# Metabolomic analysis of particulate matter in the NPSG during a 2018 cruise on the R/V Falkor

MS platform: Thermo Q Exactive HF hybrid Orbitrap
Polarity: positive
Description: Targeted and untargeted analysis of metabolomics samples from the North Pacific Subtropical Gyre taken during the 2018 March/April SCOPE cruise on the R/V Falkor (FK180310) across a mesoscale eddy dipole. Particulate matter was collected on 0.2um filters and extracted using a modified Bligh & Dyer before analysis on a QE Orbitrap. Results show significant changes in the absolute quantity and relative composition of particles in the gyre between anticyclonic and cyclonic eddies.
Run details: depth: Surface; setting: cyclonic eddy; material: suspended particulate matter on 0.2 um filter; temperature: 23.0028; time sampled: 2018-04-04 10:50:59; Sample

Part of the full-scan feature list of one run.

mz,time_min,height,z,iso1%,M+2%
184.105,11.07,3.5e4,-,-,-
134.045,11.09,1.7e5,-,-,-
169.050,11.09,8.4e4,-,-,-
181.048,11.09,7.3e4,-,-,-
88.040,11.09,6.2e4,-,-,-
390.212,11.09,4.8e4,-,-,-
175.083,11.09,4.8e4,-,-,-
450.270,11.09,4.2e4,-,-,-
153.102,11.09,4.2e4,-,-,-
357.191,11.09,4.0e4,-,-,-
203.092,11.09,3.9e4,-,-,-
244.191,11.10,4.7e4,-,-,-
163.033,11.12,1.2e5,-,-,-
225.207,11.12,7.4e4,-,-,-
300.180,11.12,5.1e4,-,-,-
84.081,11.12,4.3e4,-,-,-
238.067,11.12,3.8e4,-,-,-
184.097,11.12,3.8e4,-,-,-
422.238,11.12,3.8e4,-,-,-
95.050,11.13,9.0e4,-,-,-
448.166,11.13,6.7e4,-,-,-
140.067,11.13,4.4e4,-,-,-
100.087,11.13,4.3e4,-,-,-
286.165,11.13,4.0e4,-,-,-
332.170,11.15,6.1e4,-,-,-
294.191,11.15,6.0e4,-,-,-
273.170,11.15,4.5e4,-,-,-
299.185,11.15,4.4e4,-,-,-
396.037,11.15,4.3e4,-,-,-
289.165,11.15,4.0e4,-,-,-
119.086,11.16,1.3e5,-,-,-
84.056,11.16,3.8e4,-,-,-
159.117,11.16,3.7e4,-,-,-
336.326,11.16,3.6e4,-,-,-
133.101,11.18,7.8e4,-,-,-
120.973,11.18,4.9e4,-,-,-
190.957,11.18,4.6e4,-,-,-
295.191,11.18,4.6e4,-,-,-
218.102,11.18,4.3e4,-,-,-
184.073,11.19,1.4e5,-,-,-
142.002,11.19,4.9e4,-,-,-
216.123,11.19,4.3e4,-,-,-
137.060,11.21,6.2e4,-,-,-
325.201,11.21,5.4e4,-,-,-
272.186,11.21,5.1e4,-,-,-
352.980,11.21,4.6e4,-,-,-
94.546,11.25,2.3e5,-,-,-
271.116,11.25,4.5e4,-,-,-
240.123,11.25,4.0e4,-,-,-
167.118,11.27,4.2e4,-,-,-
188.092,11.28,4.3e4,-,-,-
83.086,11.30,4.1e4,-,-,-
230.175,11.30,4.1e4,-,-,-
243.207,11.33,3.6e4,-,-,-
223.987,11.34,4.5e4,-,-,-
318.155,11.36,3.9e4,-,-,-
64.016,11.37,1.7e5,-,-,-
236.113,11.37,7.7e4,-,-,-
214.144,11.37,6.0e4,-,-,-
273.170,11.37,3.9e4,-,-,-
259.008,11.39,4.7e4,-,-,-
218.102,11.39,4.3e4,-,-,-
360.238,11.40,5.3e4,-,-,-
148.097,11.40,4.5e4,-,-,-
122.105,11.40,4.4e4,-,-,-
228.131,11.42,4.7e4,-,-,-
146.129,11.42,4.4e4,-,-,-
223.097,11.42,3.6e4,-,-,-
222.057,11.43,7.8e4,-,-,-
127.112,11.43,5.0e4,-,-,-
154.005,11.43,4.4e4,-,-,-
98.069,11.45,6.3e4,-,-,-
130.967,11.45,5.1e4,-,-,-
286.165,11.45,4.7e4,-,-,-
337.205,11.45,4.5e4,-,-,-
221.154,11.45,3.9e4,-,-,-
72.081,11.47,2.1e5,-,-,-
94.066,11.47,9.2e4,-,-,-
111.067,11.47,4.9e4,-,-,-
153.102,11.47,4.2e4,-,-,-
96.089,11.47,3.8e4,-,-,-
151.123,11.48,8.8e4,-,-,-
221.117,11.48,4.8e4,-,-,-
330.191,11.48,4.5e4,-,-,-
227.082,11.50,1.1e5,-,-,-
364.197,11.50,7.7e4,-,-,-
272.186,11.50,4.6e4,-,-,-
275.149,11.50,4.5e4,-,-,-
183.113,11.50,4.4e4,-,-,-
161.133,11.51,4.3e4,-,-,-
142.123,11.51,4.0e4,-,-,-
267.061,11.53,3.9e4,-,-,-
94.546,11.54,2.4e5,-,-,-
149.060,11.54,4.9e4,-,-,-
264.181,11.54,4.1e4,-,-,-
257.138,11.56,1.0e5,-,-,-
153.127,11.56,4.9e4,-,-,-
290.269,11.56,4.6e4,-,-,-
434.239,11.56,4.2e4,-,-,-
87.056,11.56,4.0e4,-,-,-
84.012,11.57,1.6e5,-,-,-
274.165,11.57,1.2e5,-,-,-
215.164,11.57,1.1e5,-,-,-
187.144,11.57,8.6e4,-,-,-
272.970,11.57,8.2e4,-,-,-
420.259,11.57,7.1e4,-,-,-
297.170,11.57,5.4e4,-,-,-
203.092,11.57,5.3e4,-,-,-
140.067,11.57,4.2e4,-,-,-
230.175,11.57,4.2e4,-,-,-
352.980,11.57,4.1e4,-,-,-
107.050,11.57,3.7e4,-,-,-
110.105,11.57,3.6e4,-,-,-
215.128,11.59,1.4e5,-,-,-
185.117,11.59,1.1e5,-,-,-
95.050,11.59,8.0e4,-,-,-
352.233,11.59,6.3e4,-,-,-
165.127,11.59,6.2e4,-,-,-
98.995,11.59,6.1e4,-,-,-
300.181,11.59,5.3e4,-,-,-
207.138,11.59,5.2e4,-,-,-
223.057,11.59,5.1e4,-,-,-
231.116,11.59,4.4e4,-,-,-
310.186,11.59,3.8e4,-,-,-
170.089,11.60,8.0e4,-,-,-
196.097,11.60,6.5e4,-,-,-
177.091,11.60,6.1e4,-,-,-
186.028,11.60,4.9e4,-,-,-
240.123,11.60,4.2e4,-,-,-
84.056,11.60,4.2e4,-,-,-
158.015,11.62,1.0e5,-,-,-
306.155,11.62,7.5e4,-,-,-
241.155,11.62,7.3e4,-,-,-
179.143,11.62,5.8e4,-,-,-
325.201,11.62,5.3e4,-,-,-
143.055,11.62,5.2e4,-,-,-
294.155,11.62,5.0e4,-,-,-
126.091,11.62,5.0e4,-,-,-
299.185,11.62,4.6e4,-,-,-
410.239,11.62,4.4e4,-,-,-
344.207,11.62,4.3e4,-,-,-
216.123,11.62,4.2e4,-,-,-
228.131,11.62,3.6e4,-,-,-
169.134,11.63,9.3e4,-,-,-
112.051,11.63,5.6e4,-,-,-
117.103,11.63,4.3e4,-,-,-
173.031,11.65,8.1e4,-,-,-
253.180,11.65,5.7e4,-,-,-
354.940,11.65,5.3e4,-,-,-
297.049,11.65,4.2e4,-,-,-
122.105,11.65,3.9e4,-,-,-
288.180,11.66,1.1e5,-,-,-
358.222,11.66,3.7e4,-,-,-
335.189,11.68,5.3e4,-,-,-
198.997,11.68,5.2e4,-,-,-
404.264,11.68,4.4e4,-,-,-
211.133,11.69,2.7e5,-,-,-
276.144,11.69,1.5e5,-,-,-
244.154,11.69,1.0e5,-,-,-
187.097,11.69,9.1e4,-,-,-
227.212,11.69,6.4e4,-,-,-
112.084,11.69,6.0e4,-,-,-
334.222,11.69,5.5e4,-,-,-
84.081,11.69,4.4e4,-,-,-
147.080,11.69,4.0e4,-,-,-
153.091,11.71,2.7e5,-,-,-
101.060,11.71,2.0e5,-,-,-
181.122,11.71,1.9e5,-,-,-
127.076,11.71,1.8e5,-,-,-
199.006,11.71,1.6e5,-,-,-
193.122,11.71,1.5e5,-,-,-
93.070,11.71,1.2e5,-,-,-
156.102,11.71,9.4e4,-,-,-
129.091,11.71,8.0e4,-,-,-
163.075,11.71,7.4e4,-,-,-
98.060,11.71,7.1e4,-,-,-
273.133,11.71,6.9e4,-,-,-
338.217,11.71,6.1e4,-,-,-
261.133,11.71,5.8e4,-,-,-
295.190,11.71,5.0e4,-,-,-
318.155,11.71,4.7e4,-,-,-
308.207,11.71,4.7e4,-,-,-
432.259,11.71,4.5e4,-,-,-
408.259,11.71,4.4e4,-,-,-
99.081,11.72,1.3e5,-,-,-
94.546,11.75,2.3e5,-,-,-
149.133,11.75,7.1e4,-,-,-
316.212,11.75,7.0e4,-,-,-
327.180,11.75,5.1e4,-,-,-
316.175,11.77,6.2e4,-,-,-
418.243,11.77,5.5e4,-,-,-
172.116,11.77,4.9e4,-,-,-
331.175,11.77,4.6e4,-,-,-
220.118,11.77,4.5e4,-,-,-
310.186,11.77,4.5e4,-,-,-
223.096,11.77,4.1e4,-,-,-
113.060,11.78,2.4e5,-,-,-
318.191,11.78,2.3e5,-,-,-
155.107,11.78,2.0e5,-,-,-
123.117,11.78,1.6e5,-,-,-
